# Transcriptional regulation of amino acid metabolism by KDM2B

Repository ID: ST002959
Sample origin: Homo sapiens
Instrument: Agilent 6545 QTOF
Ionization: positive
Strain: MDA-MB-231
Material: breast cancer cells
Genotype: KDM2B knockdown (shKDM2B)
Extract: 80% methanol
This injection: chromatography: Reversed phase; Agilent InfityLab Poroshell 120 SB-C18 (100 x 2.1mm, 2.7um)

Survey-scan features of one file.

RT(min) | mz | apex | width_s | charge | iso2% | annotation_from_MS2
7.55 | 791.910 | 2.8e6 | 4 | 3 | - |
7.55 | 678.922 | 2.3e6 | 5 | 1 | - |
7.55 | 792.407 | 2.2e6 | 4 | - | - |
7.55 | 950.892 | 1.8e6 | 5 | - | - |
7.56 | 950.289 | 4.6e6 | 5 | 1 | - |
7.56 | 950.087 | 3.4e6 | 5 | 1 | - |
7.56 | 950.692 | 2.9e6 | 5 | 1 | - |
7.56 | 679.209 | 2.4e6 | 5 | - | - |
7.56 | 679.065 | 2.4e6 | 5 | - | - |
7.56 | 679.352 | 1.9e6 | 4 | - | - |
7.63 | 953.290 | 3.7e6 | 5 | 1 | - |
7.63 | 953.095 | 3.7e6 | 5 | 1 | - |
7.63 | 953.493 | 2.8e6 | 5 | - | - |
7.63 | 952.893 | 2.6e6 | 5 | 1 | - |
7.63 | 681.067 | 2.4e6 | 5 | - | - |
7.63 | 794.246 | 2.3e6 | 6 | 3 | - |
7.63 | 681.210 | 1.9e6 | 5 | - | - |
7.63 | 681.353 | 1.6e6 | 5 | - | - |
7.64 | 794.411 | 3.2e6 | 6 | 3 | - |
7.73 | 565.924 | 9.4e6 | 5 | - | - |
7.73 | 566.049 | 8.7e6 | 5 | - | - |
7.73 | 646.626 | 8.5e6 | 5 | 1 | - |
7.73 | 646.769 | 7.8e6 | 5 | - | - |
7.73 | 646.484 | 7.4e6 | 5 | 1 | - |
7.73 | 565.798 | 7.3e6 | 6 | 2 | - |
7.73 | 566.174 | 6.1e6 | 5 | - | - |
7.73 | 754.230 | 5.9e6 | 5 | 1 | - |
7.73 | 904.874 | 5.8e6 | 6 | 1 | - |
7.73 | 646.913 | 5.6e6 | 5 | - | - |
7.73 | 905.075 | 4.8e6 | 6 | 1 | - |
7.73 | 904.672 | 4.4e6 | 6 | 1 | - |
7.73 | 754.063 | 4.3e6 | 6 | 3 | - |
7.73 | 905.276 | 3.6e6 | 6 | - | - |
7.73 | 1130.837 | 3.6e6 | 6 | 1 | - |
7.73 | 754.564 | 3.4e6 | 6 | - | - |
7.73 | 565.673 | 3.3e6 | 5 | 1 | - |
7.73 | 1130.590 | 2.8e6 | 6 | 2 | - |
7.73 | 646.340 | 2.8e6 | 6 | 1 | - |
7.73 | 647.055 | 2.7e6 | 5 | - | - |
7.73 | 1131.341 | 2.2e6 | 6 | 1 | - |
7.73 | 905.475 | 2.0e6 | 6 | - | - |
7.73 | 753.895 | 1.9e6 | 6 | 1 | - |
7.73 | 904.471 | 1.9e6 | 6 | - | - |
7.74 | 592.932 | 4.1e6 | 5 | - | - |
7.74 | 948.088 | 4.0e6 | 6 | 1 | - |
7.74 | 677.494 | 3.9e6 | 5 | - | - |
7.74 | 593.059 | 3.7e6 | 5 | - | - |
7.74 | 677.636 | 3.7e6 | 5 | - | - |
7.74 | 790.242 | 3.6e6 | 6 | 3 | - |
7.74 | 947.889 | 3.0e6 | 6 | 1 | - |
7.74 | 677.351 | 2.9e6 | 5 | 1 | - |
7.74 | 677.779 | 2.8e6 | 5 | - | - |
7.74 | 593.182 | 2.8e6 | 5 | - | - |
7.74 | 592.808 | 2.8e6 | 5 | 2 | - |
7.75 | 948.287 | 3.8e6 | 6 | 1 | - |
7.75 | 948.487 | 3.0e6 | 4 | - | - |
7.75 | 790.075 | 2.9e6 | 6 | 3 | - |
7.75 | 1184.861 | 1.7e6 | 4 | 1 | - |
7.80 | 335.106 | 1.1e8 | 5 | 1 | 5 | Penicillin G, C16H18N2O4S [M+H]+
7.86 | 620.036 | 6.4e6 | 5 | 3 | - |
7.89 | 432.280 | 1.4e7 | 4 | 1 | 4 |
7.91 | 204.136 | 8.7e6 | 4 | 2 | - |
7.91 | 407.266 | 6.2e6 | 4 | 1 | 3 |
7.95 | 279.170 | 1.1e7 | 4 | 1 | 1 | C15H23N2O3+
8.07 | 394.180 | 3.3e6 | 4 | 1 | 4 |
8.08 | 279.170 | 1.7e6 | 4 | - | - |
8.20 | 111.117 | 1.6e7 | 4 | 1 | - | C8H15+
8.20 | 129.127 | 2.3e6 | 4 | - | - |
8.20 | 192.195 | 1.7e6 | 5 | 1 | - |
8.29 | 476.306 | 9.1e6 | 4 | 1 | 4 |
8.39 | 393.173 | 1.0e8 | 4 | 1 | 3 |
8.60 | 185.165 | 2.6e6 | 11 | 1 | - |
8.66 | 520.333 | 6.7e6 | 4 | 1 | 5 | undecaethylene glycol, C22H46O12 [M+NH4]+
8.72 | 381.100 | 5.1e6 | 4 | 2 | - |
8.77 | 373.244 | 1.7e6 | 4 | 1 | - |
8.82 | 160.042 | 1.8e6 | 5 | 1 | - |
8.82 | 335.105 | 1.8e6 | 5 | 1 | 5 | Penicillin G, C16H18N2O4S [M+H]+
8.90 | 185.165 | 2.5e6 | 9 | 1 | - |
8.98 | 564.359 | 3.4e6 | 5 | 1 | 6 | C24H54NO13+
9.01 | 163.133 | 1.0e7 | 5 | 1 | - |
9.01 | 180.159 | 4.1e6 | 5 | 1 | - |
9.01 | 208.190 | 2.5e6 | 5 | 1 | - |
9.01 | 117.091 | 2.2e6 | 5 | - | - |
9.17 | 109.101 | 1.5e8 | 5 | 1 | - |
9.17 | 127.112 | 3.4e7 | 5 | 1 | - | C8H15O+
9.17 | 145.122 | 2.8e7 | 5 | 1 | - |
9.17 | 162.148 | 3.3e6 | 5 | - | - | C8H20NO2+
9.17 | 167.104 | 2.8e6 | 5 | 1 | - |
9.17 | 234.187 | 2.6e6 | 5 | 1 | - |
9.21 | 444.281 | 2.2e6 | 4 | 1 | - | C20H38N5O6+
9.22 | 720.377 | 1.9e6 | 4 | 3 | - |
9.23 | 702.621 | 2.1e6 | 6 | 2 | - |
9.23 | 562.298 | 1.8e6 | 6 | - | - |
9.25 | 381.110 | 4.5e6 | 4 | 1 | 4 |
9.28 | 608.384 | 1.8e6 | 4 | 1 | 7 | C26H58NO14+
9.28 | 761.194 | 1.7e6 | 4 | 1 | 17 |
9.48 | 702.696 | 2.4e6 | 4 | 3 | - |
9.51 | 309.126 | 3.8e7 | 7 | 1 | 4 |
9.51 | 218.211 | 3.2e6 | 5 | 1 | - |
9.57 | 353.116 | 5.1e7 | 5 | 1 | 4 |
